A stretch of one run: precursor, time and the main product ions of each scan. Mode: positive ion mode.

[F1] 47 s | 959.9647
LARGE: 959.9736. SMALL: 247.9331, 319.9305, 321.9400, 480.4929, 498.7414, 504.6679, 545.9666, 557.9340, 563.2559, 581.1994, 687.3187, 791.2529, 813.5877, 825.9749, 902.9920, 940.9777, 958.0046.

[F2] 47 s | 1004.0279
LARGE: 943.9968, 944.9999. SMALL: 80.0525, 84.9151, 452.9205, 529.0508, 613.9607, 808.0124, 873.9823, 886.9385, 887.7291, 922.0206, 935.9860, 946.0188, 952.9128.

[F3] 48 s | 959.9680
LARGE: 377.8791, 431.9501, 455.9669, 523.9503, 593.0913, 599.1693, 618.3643, 645.3650, 677.9625, 700.1030, 789.9847, 820.5697, 826.9578, 916.2401, 941.0016, 947.3647, 957.9784, 958.0270.

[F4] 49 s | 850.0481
LARGE: 808.0032, 850.0432. SMALL: 229.9004, 232.9211, 246.9226, 297.9384, 305.9291, 462.0009, 480.0018, 563.9582, 583.9631, 655.9899, 675.9707, 675.9988, 693.9744, 694.8825, 809.0022, 809.9976.

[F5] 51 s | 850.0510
LARGE: 807.9990, 809.0071. SMALL: 246.9155, 276.9105, 316.9425, 319.9344, 320.7220, 449.9624, 471.9641, 523.9492, 541.9818, 563.9689, 577.4295, 583.9771, 655.9743, 675.9786, 676.9697, 850.0561.

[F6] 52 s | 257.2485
LARGE: 163.1456, 177.1658, 178.9575, 184.9270, 196.1246, 197.0833, 237.2229, 240.9484. SMALL: 131.1047.

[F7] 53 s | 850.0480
LARGE: 808.0035, 850.0552. SMALL: 248.9171, 319.9361, 320.9150, 338.9248, 411.9220, 448.9596, 452.9408, 543.9442, 563.9868, 675.9821, 677.9858, 808.9955.

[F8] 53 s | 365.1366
LARGE: 138.9997, 165.1256, 177.0872, 243.0984, 243.2170, 281.1564, 305.1560, 307.1462, 363.2207.

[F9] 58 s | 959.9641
LARGE: 957.9744, 959.9638. SMALL: 226.9078, 378.8976, 454.9282, 504.8554, 566.0994, 598.7580, 632.8083, 720.0271, 783.9719, 901.9947.

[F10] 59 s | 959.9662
LARGE: 959.9658. SMALL: 319.9422, 337.0935, 543.9512, 552.1408, 581.9605, 587.9916, 601.9460, 652.8083, 662.9495, 712.6805, 713.9520, 798.8612, 852.2135, 902.0270, 903.0240, 957.8884, 957.9873.

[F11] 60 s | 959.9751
LARGE: 310.8705, 523.9664, 581.2900, 957.9911. SMALL: 272.9122, 319.9396, 423.2647, 490.9327, 597.6551, 630.7104, 671.2007, 722.7290, 731.2955, 747.4041, 813.0060, 825.9668, 936.5814, 951.0434.

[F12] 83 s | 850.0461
LARGE: 675.9845, 808.0011, 809.0147, 850.0516. SMALL: 173.9871, 236.9580, 245.9392, 249.8964, 299.9353, 383.9580, 431.9472, 471.9659, 543.9503, 549.4150, 635.9706, 637.0374, 655.9920, 810.0348.

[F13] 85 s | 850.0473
LARGE: 807.9943, 850.0479. SMALL: 225.9323, 228.9114, 245.9397, 246.9137, 248.9111, 319.1117, 319.9303, 368.9827, 411.9102, 440.9753, 490.2511, 543.9636, 583.9743, 584.9495, 695.9879, 809.0053.

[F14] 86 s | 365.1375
LARGE: 149.0298, 233.0446, 311.0008, 315.1849, 348.3131.

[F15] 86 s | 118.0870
LARGE: 118.0857. SMALL: 100.0204.

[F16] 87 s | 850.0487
LARGE: 807.9995, 850.0485. SMALL: 173.9922, 178.9998, 245.9355, 359.9435, 387.0536, 441.9812, 543.9572, 635.9547, 655.9647, 675.9808, 676.9885, 809.0029.

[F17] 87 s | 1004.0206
LARGE: 943.9883, 944.9891. SMALL: 292.9325, 297.1276, 349.1973, 364.2233, 391.1335, 433.9207, 510.8411, 546.9593, 577.8088, 614.0566, 638.3643, 658.9196, 696.9939, 778.9625, 801.0620, 945.9978.

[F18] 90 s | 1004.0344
LARGE: 943.9911. SMALL: 82.9458, 181.0641, 261.0996, 347.9290, 495.0966, 545.8986, 559.9933, 577.1838, 657.6895, 675.9567, 733.9456, 789.9976, 945.0103, 945.9974, 946.9875.

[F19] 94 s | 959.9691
LARGE: 957.9992, 959.9691. SMALL: 337.1076, 350.9903, 467.7976, 476.7746, 555.1436, 585.2696, 674.3021, 678.3271, 699.7067, 713.9554, 714.0093, 733.0148, 758.6163, 836.9003, 902.0051, 918.8893.

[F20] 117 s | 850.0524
LARGE: 808.0040, 850.0471. SMALL: 215.9656, 236.9615, 238.9593, 248.9125, 278.9760, 288.0137, 323.9595, 391.9449, 409.9281, 523.9547, 563.9749, 655.9730, 675.9667, 678.0067, 696.0015, 808.9976.

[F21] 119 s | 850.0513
LARGE: 808.0010, 850.0455. SMALL: 175.9908, 227.9232, 236.9694, 245.9411, 248.9183, 299.9196, 356.8979, 359.9491, 431.9409, 543.9628, 583.9366, 655.9827, 675.9777, 693.9740, 695.9888, 809.0124.

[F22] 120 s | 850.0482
LARGE: 808.0063, 850.0432. SMALL: 153.0023, 221.1159, 232.9148, 299.9328, 317.9384, 320.9053, 328.9599, 337.9499, 431.9592, 536.0634, 543.9648, 563.9684, 655.9827, 675.9857, 809.0118.

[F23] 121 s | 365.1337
LARGE: 365.1363. SMALL: 149.0194, 180.9762, 213.0181, 250.1514, 252.0521, 297.2022, 299.1241, 325.3186, 337.1682, 349.2003, 359.2496.

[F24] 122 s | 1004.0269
LARGE: 943.9935. SMALL: 179.0668, 365.1248, 481.3159, 552.8513, 630.2383, 652.9125, 702.7480, 921.9556, 922.0541, 944.4470, 944.9728, 945.0051.

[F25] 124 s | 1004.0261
LARGE: 943.9937, 944.9856. SMALL: 83.0616, 84.0846, 86.1008, 411.1817, 561.1265, 678.9915, 731.1372, 782.6618, 822.0384, 894.9450, 902.0020, 946.0328, 956.1467, 969.3060.

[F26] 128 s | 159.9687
LARGE: 158.5377, 159.9689.

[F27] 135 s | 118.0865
LARGE: 118.0860.

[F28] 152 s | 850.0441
LARGE: 807.9952, 850.0469. SMALL: 175.9809, 227.9223, 236.9500, 245.9335, 317.9346, 319.9260, 431.9578, 441.9958, 523.9612, 543.9661, 563.9694, 636.9692, 675.9825, 678.9577, 809.0046, 809.9968.

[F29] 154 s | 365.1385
LARGE: 174.0115, 243.0949, 291.2230, 299.1886, 309.2082, 329.1928, 345.2451, 363.0872, 363.1659. SMALL: 305.1264.

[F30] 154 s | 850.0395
LARGE: 807.9908, 850.0415. SMALL: 228.9242, 232.9165, 247.0110, 258.9660, 268.9231, 299.9328, 338.9370, 340.9326, 403.9705, 523.9616, 543.9644, 563.9590, 564.9708, 655.9679, 675.9957, 808.9987.

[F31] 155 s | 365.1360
LARGE: 365.1393. SMALL: 268.1229, 300.8724, 301.1397, 303.2179, 304.1769, 319.1965, 321.1293, 335.2351, 349.1183, 350.1010.

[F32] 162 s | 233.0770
LARGE: 233.0789. SMALL: 115.0385.

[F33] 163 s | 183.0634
LARGE: 159.9675, 183.0603. SMALL: 95.0894, 97.9653, 109.0628, 113.9648, 131.9703, 140.9500, 141.9579, 155.0293, 158.9679, 160.0882, 160.1489, 162.0067, 164.1248, 165.0869, 177.9792.

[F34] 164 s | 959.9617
LARGE: 303.1493, 471.0307, 475.8434, 477.8450, 547.2455, 606.3812, 626.8328, 633.0662, 768.0139, 811.1677, 940.9695, 958.0032. SMALL: 436.9680, 450.9265, 480.9861, 511.7012, 788.8063, 901.9900.

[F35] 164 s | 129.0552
LARGE: 101.0623, 111.0857. SMALL: 112.0695.

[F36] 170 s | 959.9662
LARGE: 424.4790, 957.9942, 959.9699. SMALL: 183.0985, 279.0372, 321.9175, 418.8946, 480.9789, 493.0650, 636.2131, 642.9437, 657.9552, 678.9820, 694.1967, 757.1649, 902.0100, 940.9914, 956.4533.

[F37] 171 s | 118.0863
LARGE: 118.0856. SMALL: 106.0167.

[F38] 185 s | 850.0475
LARGE: 808.0039, 808.9906, 850.0510. SMALL: 236.9679, 250.9081, 307.9865, 318.9284, 321.2373, 327.9755, 431.9383, 442.0019, 451.9550, 473.9657, 516.8450, 543.9557, 564.9740, 655.9711, 675.9705.

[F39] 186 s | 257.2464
LARGE: 257.2472. SMALL: 107.0824, 111.0775, 131.1055, 153.1283, 201.1938, 239.1664, 241.1095, 255.1219.

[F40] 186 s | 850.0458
LARGE: 808.0045. SMALL: 155.9839, 226.9924, 228.9203, 238.9592, 243.9380, 245.9451, 342.9365, 391.9509, 523.9736, 543.9515, 545.9507, 564.9554, 675.9840, 696.0005, 792.0134, 809.0182, 850.0538.

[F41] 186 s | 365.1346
LARGE: 365.1361. SMALL: 180.0639, 215.0666, 249.1418, 300.8829, 303.2278, 309.1567, 328.0436, 341.1660, 359.2469, 361.2200.

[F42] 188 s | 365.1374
LARGE: 365.1376. SMALL: 80.9480, 227.0802, 279.1553, 301.1468, 315.1894, 335.2202, 339.2289, 344.1624, 353.1958, 363.1787, 363.2303, 363.2926.

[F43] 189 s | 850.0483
LARGE: 807.9966, 850.0488. SMALL: 232.9403, 236.9650, 299.9345, 336.1926, 340.9150, 388.9849, 431.9473, 442.0010, 451.9449, 493.9716, 563.9737, 586.9440, 655.9697, 675.9786, 787.9004, 809.0206.

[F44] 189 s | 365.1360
LARGE: 365.1372. SMALL: 80.9476, 207.0542, 267.0534, 340.0191, 359.2542, 363.2787.

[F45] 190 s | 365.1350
LARGE: 365.1348. SMALL: 215.0676, 273.0060, 324.1530, 325.1678, 328.0860, 341.1794, 342.2425, 345.0500, 345.1851, 363.2114, 363.2508.

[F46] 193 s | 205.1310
LARGE: 205.1304. SMALL: 178.1192.

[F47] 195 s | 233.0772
LARGE: 233.0774. SMALL: 218.1148.

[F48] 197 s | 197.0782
LARGE: 197.0808. SMALL: 151.0391, 160.9891, 172.9774, 174.9746, 192.9842.

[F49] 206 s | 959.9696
LARGE: 959.9684. SMALL: 223.0916, 248.9959, 307.1306, 326.8446, 454.9294, 489.8935, 509.9037, 635.9445, 657.9749, 706.3332, 709.6675, 721.0416, 766.1284, 898.2650, 902.0085, 940.9836, 957.9763.

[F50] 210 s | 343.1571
LARGE: 143.1083, 163.0764, 225.0487, 307.1749, 341.1709. SMALL: 164.0746, 211.0480, 315.1786, 324.0024, 324.9771, 341.2418, 341.2635.

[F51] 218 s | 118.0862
LARGE: 118.0845. SMALL: 117.0680, 118.1200, 118.2686.

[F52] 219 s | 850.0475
LARGE: 808.0062, 850.0551. SMALL: 245.9440, 248.9187, 299.9244, 310.9661, 317.2022, 319.9428, 322.0735, 328.9679, 431.9530, 472.9368, 563.9767, 583.9791, 655.9666, 675.9826, 694.4380, 809.0086.

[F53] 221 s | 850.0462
LARGE: 807.9991, 850.0479. SMALL: 175.9845, 185.0405, 227.9313, 234.9545, 244.9557, 245.9366, 288.0083, 354.8142, 460.9846, 543.9557, 543.9804, 563.9667, 583.9603, 635.9802, 675.9850, 809.0071.

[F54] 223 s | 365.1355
LARGE: 365.1333. SMALL: 117.0908, 121.0300, 175.1318, 183.0979, 259.1148, 297.1594, 305.8918, 306.1419, 315.1794, 363.1263.

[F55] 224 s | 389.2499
LARGE: 136.0740, 174.0098, 199.0238, 306.2444, 323.9868, 348.2823.

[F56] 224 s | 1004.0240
LARGE: 943.9922. SMALL: 83.0590, 243.0741, 337.1120, 344.0573, 485.8069, 529.8564, 558.9494, 680.1613, 751.3603, 761.3184, 841.8848, 861.1704, 874.7528, 921.9841, 937.1125, 944.9894, 987.1506.

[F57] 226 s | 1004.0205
LARGE: 943.9933, 944.9749. SMALL: 276.8605, 277.2231, 320.7816, 366.0201, 433.9344, 456.8675, 540.8940, 558.8732, 562.1028, 609.1938, 654.7465, 784.5787, 897.9933, 921.9935, 922.0528, 946.0602.

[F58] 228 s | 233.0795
LARGE: 157.0180, 233.0757. SMALL: 200.9392, 226.0873.

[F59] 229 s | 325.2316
LARGE: 113.1339, 325.2311. SMALL: 118.9812, 124.0103, 157.1211, 167.1433, 215.0243, 243.1614, 285.2784, 295.0941, 303.1946, 323.1425, 323.2196.

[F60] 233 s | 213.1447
LARGE: 162.0072, 172.9537, 213.1458. SMALL: 125.0919, 195.1316.

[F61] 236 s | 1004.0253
LARGE: 943.9885. SMALL: 152.0656, 163.0790, 230.9554, 271.1159, 316.9687, 359.9153, 376.1617, 388.9319, 431.0220, 586.8676, 776.7577, 834.5267, 848.9243, 850.7787, 922.0148, 945.0073, 947.0108.

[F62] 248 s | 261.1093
LARGE: 261.1060. SMALL: 125.0927, 169.0884, 181.1206, 194.7744, 194.9500.

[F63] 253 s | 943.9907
LARGE: 943.9924. SMALL: 137.0712, 281.1429, 344.9968, 366.7117, 496.8279, 511.7333, 543.1170, 598.3348, 652.0029, 714.9377, 855.9025, 867.2709.

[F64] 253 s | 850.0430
LARGE: 675.9689, 807.9953, 809.0026, 850.0322. SMALL: 175.9876, 227.9285, 271.0826, 291.1056, 299.9232, 320.9304, 339.9640, 357.9486, 469.9642, 523.9614, 563.9597, 655.9672, 694.9726, 695.9626.

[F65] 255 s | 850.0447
LARGE: 807.9984, 850.0389. SMALL: 168.0730, 254.9741, 285.0026, 299.9435, 328.0057, 359.0074, 372.9903, 451.9653, 523.9539, 541.9721, 559.3825, 635.9699, 661.1137, 675.9897, 808.9896, 809.0186.

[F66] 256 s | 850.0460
LARGE: 675.9852, 808.0061, 850.0511. SMALL: 245.9384, 248.9119, 249.0089, 299.9290, 337.9366, 388.9795, 389.9901, 412.9651, 431.9355, 543.9624, 550.0806, 693.9731, 809.0209, 809.9952, 832.0843.

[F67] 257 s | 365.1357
LARGE: 365.1361. SMALL: 223.0940, 287.1504, 305.2466, 352.0478, 363.1900.

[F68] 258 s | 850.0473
LARGE: 808.0036, 809.0113, 850.0520. SMALL: 243.9403, 248.9223, 271.9251, 319.9281, 321.9138, 331.2122, 411.9311, 451.9494, 469.9800, 517.9900, 563.9603, 583.9738, 655.9656, 675.9749, 811.0298.

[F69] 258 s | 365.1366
LARGE: 365.1368. SMALL: 151.0983, 306.2529, 348.9145, 363.1847.

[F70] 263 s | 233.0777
LARGE: 233.0770. SMALL: 169.0850.

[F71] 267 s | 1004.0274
LARGE: 943.9849, 944.9865. SMALL: 84.0813, 281.0158, 284.9176, 379.2827, 414.0569, 528.9695, 616.8251, 671.2224, 684.8499, 692.4558, 750.4351, 761.2760, 826.8834, 885.9969, 945.0484, 945.9816.

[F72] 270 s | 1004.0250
LARGE: 943.9971. SMALL: 267.1546, 301.8425, 326.9201, 392.2030, 398.8699, 457.1368, 549.0372, 606.6290, 719.0076, 758.9503, 792.7657, 845.9578, 867.9728, 932.8314, 944.9810, 945.0244, 945.9895.

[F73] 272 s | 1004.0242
LARGE: 943.9994, 944.9949. SMALL: 82.9479, 283.1580, 288.1611, 312.1587, 337.1006, 493.7958, 643.3744, 672.3928, 748.0134, 766.7275, 873.0598, 883.8677, 959.0815, 967.0266.

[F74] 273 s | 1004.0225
LARGE: 943.9885, 944.0663, 945.0206. SMALL: 244.9895, 298.8199, 361.1880, 395.1555, 462.9774, 541.0688, 677.9504, 701.7269, 849.3234, 897.1541, 902.0088, 944.9738, 961.1710, 965.1519, 965.3684.

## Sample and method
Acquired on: maXis
Study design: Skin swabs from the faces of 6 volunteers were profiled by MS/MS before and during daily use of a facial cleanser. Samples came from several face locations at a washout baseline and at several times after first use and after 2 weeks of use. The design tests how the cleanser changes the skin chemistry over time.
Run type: blank
Title: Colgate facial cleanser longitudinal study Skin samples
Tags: Facial cleanser, skin, temporal
